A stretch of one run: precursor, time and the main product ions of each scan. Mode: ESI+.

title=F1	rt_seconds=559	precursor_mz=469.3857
mz	Rel. Int.
183.1059	806
191.0640	526
209.0821	333
210.0812	692
215.9965	727
221.0794	674
233.1513	298
250.1582	552
255.1193	683
276.0630	535
293.0950	517
295.8971	999
304.9730	464
337.1570	771
341.1541	824
357.1167	500
369.1729	272
391.2472	420
393.2232	473
402.2751	307
408.3234	412
411.2402	587
422.3546	543
435.3378	701
437.3372	280
453.1816	455
467.1866	491
467.2096	692

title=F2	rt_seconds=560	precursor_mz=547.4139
mz	Rel. Int.
113.1353	86
193.0144	496
267.0417	104
271.9106	51
298.3510	58
305.1381	999
305.1823	77
305.9182	99
306.1402	119
311.3309	62
321.1373	71
323.1490	275
325.1218	56
346.1625	79
350.1763	75
357.1329	56
419.1301	70
434.0717	52
435.2924	98
435.9779	50
445.2121	61
461.1686	57
529.5172	79
542.2844	55
544.4335	71
545.3597	62
545.3939	60
545.4311	62

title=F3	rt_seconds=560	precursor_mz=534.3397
mz	Rel. Int.
84.0779	101
90.9760	146
113.0604	104
162.9152	83
196.9183	92
251.0508	422
252.0499	240
282.2733	83
287.2488	75
295.1898	84
299.3145	95
307.1073	482
320.2240	99
338.9120	95
363.1739	374
364.1667	203
365.1838	95
382.1890	78
419.2277	236
420.2624	84
421.2419	109
472.3344	71
475.3010	999
476.2896	194
497.2776	76
501.3423	137
514.5127	97
531.2637	118

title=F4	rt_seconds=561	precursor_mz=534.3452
mz	Rel. Int.
113.0649	125
181.0825	134
185.0829	107
211.0859	87
227.0221	103
231.0181	97
251.0502	551
252.0492	81
262.1174	76
267.9975	113
299.3084	136
307.1072	569
329.0881	82
363.1706	999
364.1645	102
419.2336	557
420.2247	115
429.0823	75
431.3941	78
441.2148	118
473.4400	75
475.3024	929
476.2988	560
477.3115	112
519.1953	76
531.2515	76
532.2654	115
532.4941	103

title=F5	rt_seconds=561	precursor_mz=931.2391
mz	Rel. Int.
167.0638	62
226.0474	102
265.1440	107
265.2058	71
268.9973	108
277.2106	124
285.0164	100
288.0092	63
295.1080	62
300.0620	125
356.0665	156
357.0668	160
361.0223	60
372.1113	116
374.1143	66
429.0760	60
430.0894	61
445.1297	113
446.1181	61
447.1168	88
448.3195	86
455.2812	65
465.1574	79
505.0884	78
655.1547	80
745.1927	61
852.8417	61
929.2308	999

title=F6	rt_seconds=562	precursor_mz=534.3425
mz	Rel. Int.
84.0885	109
170.0986	110
225.0522	65
233.0690	68
251.0453	544
252.0516	168
281.0622	85
282.2798	306
282.3462	109
288.7691	81
293.1987	73
307.1044	557
308.1459	150
355.1923	74
363.1685	999
364.1719	359
381.1850	67
419.2292	389
420.2401	87
433.2460	73
475.2892	744
475.3473	90
475.4018	52
476.2899	263
476.3128	274
477.3115	64
517.3217	173
531.4072	59

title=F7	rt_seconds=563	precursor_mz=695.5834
mz	Rel. Int.
101.0766	528
205.1969	307
213.1468	355
230.2096	999
273.2681	336
275.1306	500
279.0850	797
369.3394	403
369.3974	461
383.3320	538
384.3317	461
436.3029	432
453.3995	720
511.2513	500
529.5016	346
558.0763	384
570.3227	365
623.3669	778
637.5428	451
643.6057	547
663.5692	576
692.1805	327
692.4437	451
692.5456	672
693.3702	365
693.5167	192

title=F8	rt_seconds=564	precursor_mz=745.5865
mz	Rel. Int.
198.0825	271
259.2455	177
298.0287	259
313.2229	263
369.2741	338
369.3541	484
375.2021	291
377.2311	999
378.2307	381
378.8619	126
390.9715	244
398.3163	165
437.2722	369
447.2105	311
550.0858	259
571.3256	204
580.4380	263
604.5632	303
616.4660	185
640.0130	114
669.4727	110
689.4101	201
731.4460	228
742.4448	157
742.5286	256
742.6251	220
743.5592	794
743.6310	334

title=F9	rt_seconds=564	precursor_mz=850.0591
mz	Rel. Int.
147.0717	159
197.0991	176
199.0590	204
240.0992	156
242.8867	178
245.9450	204
250.9968	113
282.9636	159
301.0646	122
342.7625	152
356.0863	143
359.9446	156
369.3576	132
381.1910	139
389.1016	139
411.9478	195
564.3008	126
646.5435	150
655.9626	161
675.9680	161
677.9879	113
759.5515	148
767.5886	126
783.5640	117
807.9865	999
809.0078	202
846.6900	128
850.0494	319

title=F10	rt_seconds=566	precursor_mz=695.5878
mz	Rel. Int.
147.1108	447
149.1260	618
161.1032	651
175.1324	381
182.0943	552
229.1860	552
251.1050	361
275.1592	302
291.1944	572
304.0718	486
310.3102	598
314.1749	355
361.1458	460
369.3574	999
370.3640	539
385.3599	486
435.2806	408
469.3156	329
487.3021	506
497.2862	348
507.3106	388
530.9163	302
655.0502	703
692.5016	414
693.4043	315
693.4616	368
693.5014	500
693.5440	408

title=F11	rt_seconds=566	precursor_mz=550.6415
mz	Rel. Int.
101.0755	333
137.0814	227
139.0364	373
165.0848	606
167.9861	580
168.0373	500
173.9872	419
180.1052	429
195.0904	303
217.0042	641
219.1689	282
242.8396	257
296.3315	303
297.0322	303
298.3470	999
298.7822	91
299.0262	66
319.1865	363
321.1766	328
337.8960	252
377.1615	212
445.2150	318
478.2712	242
517.2966	520
529.0038	807
548.3265	282
548.4775	111

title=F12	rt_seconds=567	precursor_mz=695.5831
mz	Rel. Int.
103.0429	366
135.0854	418
155.0572	302
190.8898	447
203.0547	308
217.1523	313
291.1018	488
327.2312	691
369.3629	999
370.3467	465
384.3439	401
407.2363	296
411.1613	377
429.0339	447
436.0824	290
442.2028	302
459.2438	337
477.0277	406
519.2792	383
549.3950	424
557.4241	470
573.4858	372
635.4520	325
677.5504	447
679.4493	319
693.3231	279
693.4033	383
693.7159	354

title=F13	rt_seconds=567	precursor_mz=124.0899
mz	Rel. Int.
107.0622	18
124.0878	999

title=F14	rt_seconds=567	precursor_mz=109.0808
mz	Rel. Int.
108.0430	362
109.0766	999

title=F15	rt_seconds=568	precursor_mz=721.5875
mz	Rel. Int.
172.0087	341
175.1508	406
225.1156	219
233.2161	401
247.9490	364
285.0666	341
295.1397	420
327.0664	411
341.2215	266
353.2355	668
357.2081	247
369.3497	999
370.3592	691
384.3172	401
385.1758	303
439.2262	252
544.3913	215
554.9920	308
573.7412	247
587.3632	257
593.9595	219
617.3655	495
666.5018	215
693.1147	247
718.2911	275
719.4766	327
719.5617	751
719.7552	327

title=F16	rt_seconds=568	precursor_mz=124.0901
mz	Rel. Int.
123.0897	113
124.0307	7
124.0517	29
124.0884	999

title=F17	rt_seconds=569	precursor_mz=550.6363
mz	Rel. Int.
212.8488	433
215.9940	417
284.0557	606
296.3332	999
298.3558	920
305.2427	582
307.1160	283
309.3311	323
310.3292	315
337.8871	448
379.1971	511
389.2576	401
389.4693	315
389.8890	142
390.9622	252
432.2501	299
437.3756	252
457.1317	330
544.0082	142

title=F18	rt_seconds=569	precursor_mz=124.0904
mz	Rel. Int.
123.0919	103
123.9755	30
124.0353	53
124.0873	999

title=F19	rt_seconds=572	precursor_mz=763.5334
mz	Rel. Int.
100.1145	38
101.0729	999
102.0708	144
262.2581	34
339.0349	43
359.2311	34
382.8620	39
387.2932	35
393.2137	32
576.5159	36
744.6472	37
760.5536	61
761.5832	132

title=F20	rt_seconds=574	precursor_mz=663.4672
mz	Rel. Int.
87.9780	83
189.1606	56
199.1463	63
257.2519	73
327.0822	182
327.1286	54
328.0851	110
350.1140	55
356.9520	64
383.1422	585
384.1483	126
439.1985	433
440.2121	298
495.2646	760
495.4044	61
496.2694	238
497.2806	160
511.7749	67
551.3262	503
552.3314	205
566.5656	60
599.3755	55
607.3914	382
608.4149	101
609.3917	61
659.5963	53
661.5019	70
663.4608	999

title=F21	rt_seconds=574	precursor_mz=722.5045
mz	Rel. Int.
175.1467	91
233.2228	73
235.1338	71
317.9748	91
327.0758	158
353.2259	94
383.1364	102
439.2063	432
440.2008	120
495.2720	699
496.2801	120
496.3484	74
519.2596	75
521.4117	66
551.3324	479
552.3367	185
590.5473	78
604.5507	66
607.3870	336
608.3827	77
609.3981	77
663.4575	983
664.4523	699
665.4407	100
665.4842	157
685.4320	999
719.5592	156
720.5563	81

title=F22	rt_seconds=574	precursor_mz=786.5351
mz	Rel. Int.
123.0945	155
124.0488	72
124.0877	999
125.0840	348
126.0773	57
126.1146	55
135.1158	62
215.1739	59
264.2714	50
268.1194	47
337.9144	56
350.8818	54
357.2128	56
360.2344	62
413.1863	47
415.1422	60
439.2014	49
458.9272	59
495.2548	80
551.3267	51
607.3951	55
647.6221	58
663.4432	90
670.6136	52
762.4791	48
783.5565	59
784.5482	97
786.5406	58

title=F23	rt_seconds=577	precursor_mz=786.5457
mz	Rel. Int.
123.0932	84
124.0883	999
125.0872	229
439.2030	55
495.2689	46
496.2596	31
552.3513	42
663.4489	141
664.4932	30

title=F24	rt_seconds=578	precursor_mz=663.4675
mz	Rel. Int.
176.0726	47
216.0042	53
233.0315	77
317.8845	49
327.0774	508
328.0760	119
363.1689	49
369.3484	137
383.1397	472
384.1473	55
421.2073	49
439.2008	702
440.2155	234
495.2679	999
496.2697	519
497.2696	88
498.2817	50
519.2678	62
533.8492	49
551.3219	617
552.3176	267
553.3409	82
605.4780	59
607.3848	854
608.3968	254
609.3938	182
623.9742	64
661.3592	51

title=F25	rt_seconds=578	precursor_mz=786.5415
mz	Rel. Int.
123.0943	103
124.0881	999
125.0852	303
126.0879	51
127.0854	31
384.1420	32
439.1984	45
663.4575	111
664.4387	44
664.4786	43
743.3979	38
783.5639	39

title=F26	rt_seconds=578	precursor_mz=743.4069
mz	Rel. Int.
83.0635	164
259.0912	104
264.2081	114
315.3665	59
373.1976	319
377.2233	164
383.3182	108
437.2146	105
439.1943	56
493.9763	129
513.0256	51
519.2551	200
553.4330	59
607.3993	96
617.5750	44
620.8558	65
633.6107	89
663.4683	81
672.6378	35
673.6273	62
685.4356	999
686.4274	300
708.8422	74
728.6107	48
740.5169	99
741.3666	75
741.5330	335

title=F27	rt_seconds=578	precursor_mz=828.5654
mz	Rel. Int.
164.1196	589
165.1154	802
166.1036	999
167.0846	332
168.0707	230
168.1395	224
211.0985	332
261.8470	173
315.9186	180
323.1526	217
387.1695	180
400.2110	200
455.1876	281
519.2396	169
519.4536	193
536.2906	163
557.5444	207
645.4841	386
646.5207	227
661.1732	288
685.4442	508
686.4474	423
688.4448	169
760.5562	213
769.4941	430
781.5009	186
809.0324	220
827.0388	166

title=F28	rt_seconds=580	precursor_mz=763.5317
mz	Rel. Int.
88.0506	365
97.0664	350
101.0721	999
193.0734	419
217.9523	350
254.8210	269
275.0902	254
296.8916	211
333.1623	284
357.2065	300
370.3433	254
385.1950	346
401.2341	319
426.8482	211
427.2880	219
445.8718	269
508.3769	273
537.2391	200
571.7291	207
675.4495	219
701.3341	227
715.8900	242
759.5352	288
760.5648	457
761.4930	211
761.5842	688
761.6300	465
762.0279	207

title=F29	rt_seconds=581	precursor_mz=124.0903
mz	Rel. Int.
105.9574	34
120.1570	10
124.0882	999

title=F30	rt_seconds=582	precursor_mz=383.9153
mz	Rel. Int.
173.9744	844
174.9885	942
210.7729	535
214.1432	844
215.9987	605
218.9212	999
241.0674	759
323.1715	971
324.1814	915
381.2441	759
382.4112	689

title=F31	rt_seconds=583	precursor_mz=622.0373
mz	Rel. Int.
153.0577	231
167.9382	261
168.0353	219
191.9598	299
245.9273	530
264.2669	999
267.9433	291
274.9222	329
291.9281	307
314.9716	447
335.1340	272
352.9517	284
353.1713	250
363.8824	303
373.1734	246
412.0038	231
412.0308	291
417.2051	223
475.9888	322
478.0655	223
493.9944	344
517.9958	219
540.0160	219
541.0118	265
558.0186	401
604.5856	219
619.5034	227
620.1892	235

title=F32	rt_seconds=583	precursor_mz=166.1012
mz	Rel. Int.
81.0401	41
97.0792	245
124.0915	203
166.1004	999

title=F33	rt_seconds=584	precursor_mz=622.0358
mz	Rel. Int.
113.1387	41
191.9691	74
211.0458	48
225.9544	50
243.9329	39
254.9286	71
264.2641	63
269.9936	52
282.2744	47
290.9286	73
291.9310	65
311.9519	54
331.9612	42
340.3494	45
372.9565	55
431.3437	52
434.9844	44
475.9945	55
478.0048	43
502.4558	40
540.0103	68
579.0126	37
602.6260	41
604.5992	135
618.5726	38
619.4167	101
619.4696	44
622.0281	999

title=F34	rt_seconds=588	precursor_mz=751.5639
mz	Rel. Int.
200.0653	100
217.0742	114
217.1986	122
269.1385	82
295.9085	113
339.1520	65
339.2914	65
342.1665	95
369.3583	130
383.2185	612
384.2281	45
413.9773	90
477.3622	81
486.2741	89
555.9536	59
564.3991	191
564.8678	81
581.0213	73
613.4833	75
685.4297	95
686.6027	81
703.4777	113
704.8257	69
706.5379	103
748.5515	54
748.6048	89
749.5559	68
751.5646	999

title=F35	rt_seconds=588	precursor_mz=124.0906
mz	Rel. Int.
108.0648	35
124.0886	999

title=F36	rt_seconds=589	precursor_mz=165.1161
mz	Rel. Int.
132.9487	999
149.0683	813

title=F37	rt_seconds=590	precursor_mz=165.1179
mz	Rel. Int.
120.0861	926
124.0832	889
125.0767	999

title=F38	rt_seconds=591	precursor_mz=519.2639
mz	Rel. Int.
80.9474	214
173.9862	158
175.0477	145
190.9096	205
209.0442	187
214.0884	122
237.9795	196
251.8273	47
253.9462	140
273.1718	49
295.8959	100
299.0631	120
348.9860	71
350.2541	145
391.2117	82
443.2257	116
495.8427	125
516.4554	136
517.3546	156
517.4184	182
519.2614	999

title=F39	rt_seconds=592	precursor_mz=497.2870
mz	Rel. Int.
155.0081	51
161.0574	108
169.0497	103
187.0840	117
193.0864	100
215.9965	105
223.0811	63
237.9833	212
245.0924	81
269.0871	67
278.8229	78
283.1230	91
295.8950	21
363.1828	71
440.0229	76
441.2090	103
458.3409	23
480.2469	60
480.4539	65
497.2808	999

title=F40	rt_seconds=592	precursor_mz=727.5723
mz	Rel. Int.
138.0540	218
151.0900	368
206.8913	156
226.1057	192
244.1134	170
256.1453	201
271.1097	224
325.0847	201
326.9763	159
337.9174	161
340.1867	164
355.1848	159
359.2229	999
360.2296	425
361.2239	141
369.3633	235
465.1793	221
485.2077	195
519.2594	144
558.3701	141
563.4011	195
563.7869	192
573.4485	150
666.4730	309
668.6120	187
686.4498	156
710.6030	190
725.5687	342

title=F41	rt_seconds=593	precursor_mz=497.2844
mz	Rel. Int.
158.9673	83
166.0644	68
168.0377	84
173.9890	73
176.0308	52
181.0878	87
207.1389	72
233.0265	106
237.9847	70
245.0753	60
247.9140	26
271.1366	68
303.0982	14
311.8921	19
325.9059	52
336.8717	65
352.1460	92
365.9334	76
366.9855	70
369.1909	37
437.2137	38
441.2276	113
442.1477	81
442.2204	61
453.0054	37
492.3466	14
494.4667	59
497.2848	999

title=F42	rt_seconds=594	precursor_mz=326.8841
mz	Rel. Int.
90.9819	851
101.0722	416
121.0616	220
158.9665	999
190.9029	240
197.0783	256
212.1446	304
269.1320	288
309.2106	296

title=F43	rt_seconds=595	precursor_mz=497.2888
mz	Rel. Int.
209.0918	500
237.9742	397
239.9879	904
265.9063	579
270.9824	547
272.1411	547
284.8111	428
284.8420	666
311.8847	333
328.8237	682
339.1776	246
365.9088	714
404.9749	460
420.0023	579
427.2000	293
441.2191	690
459.0964	309
459.2142	635
478.8603	278
494.5709	278
494.9798	507
495.2799	444
495.5567	999

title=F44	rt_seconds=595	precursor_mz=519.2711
mz	Rel. Int.
185.8975	841
211.0449	963
223.8908	707
252.8746	292
305.9731	756
344.7704	999
378.2546	816
395.6877	463
412.7949	378
414.8192	512
449.0910	597
492.0722	829
503.2313	512
517.3066	938

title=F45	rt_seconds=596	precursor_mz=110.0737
mz	Rel. Int.
109.0814	289
109.9473	130
110.0739	999

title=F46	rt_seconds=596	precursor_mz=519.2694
mz	Rel. Int.
87.9752	592
162.0125	641
195.9665	586
216.9274	432
220.9564	703
224.7692	234
252.8752	321
253.9423	388
263.9646	487
284.9057	358
285.1160	438
287.9833	265
295.8896	999
306.9704	284
307.9773	524
315.8510	253
323.8965	518
348.9915	543
357.8690	789
359.7882	327
375.9530	512
389.8846	419
390.9420	333
391.9011	345
411.0498	555
448.9708	432
474.9893	265
517.3226	506

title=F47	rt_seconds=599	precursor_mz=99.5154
mz	Rel. Int.
79.0004	501
87.0045	393
88.0045	999
88.0245	924
97.0097	548

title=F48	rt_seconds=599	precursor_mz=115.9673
mz	Rel. Int.
105.5250	215
115.9689	999

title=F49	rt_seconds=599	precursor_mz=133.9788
mz	Rel. Int.
113.0208	124
114.9606	192
115.8892	64
115.9676	999
116.9595	115
116.9819	131
133.9763	743

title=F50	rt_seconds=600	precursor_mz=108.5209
mz	Rel. Int.
79.0190	990
90.9465	999
98.0180	131

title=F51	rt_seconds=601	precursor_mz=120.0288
mz	Rel. Int.
83.9305	332
84.9629	999
88.0049	341
102.9721	290

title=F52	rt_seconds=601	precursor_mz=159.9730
mz	Rel. Int.
97.9715	150
107.9514	98
113.9647	231
115.9645	145
121.9624	118
125.9689	142
130.9253	113
135.9644	137
140.9557	224
141.9593	247
150.9617	131
159.9716	999

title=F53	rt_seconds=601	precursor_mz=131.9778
mz	Rel. Int.
86.1025	65
109.0210	81
111.0229	216
112.9653	72
113.9662	905
114.9570	128
118.1280	28
121.1190	39
126.9598	46
131.9745	999

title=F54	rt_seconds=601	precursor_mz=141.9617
mz	Rel. Int.
82.0264	517
88.9539	370
99.9510	307
102.0611	168
110.9561	426
113.9675	391
124.9587	517
126.9755	461
141.9615	999

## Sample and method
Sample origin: Homo sapiens
Acquired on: maXis
Study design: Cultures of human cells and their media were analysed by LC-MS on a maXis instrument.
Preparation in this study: Extraction followed a lab SOP for saliva extraction; LC-MS/MS on a maXis instrument.
Material: cell culture
Method: maXis
Data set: Human cell cultures
Keywords: cell cultures, media
Repository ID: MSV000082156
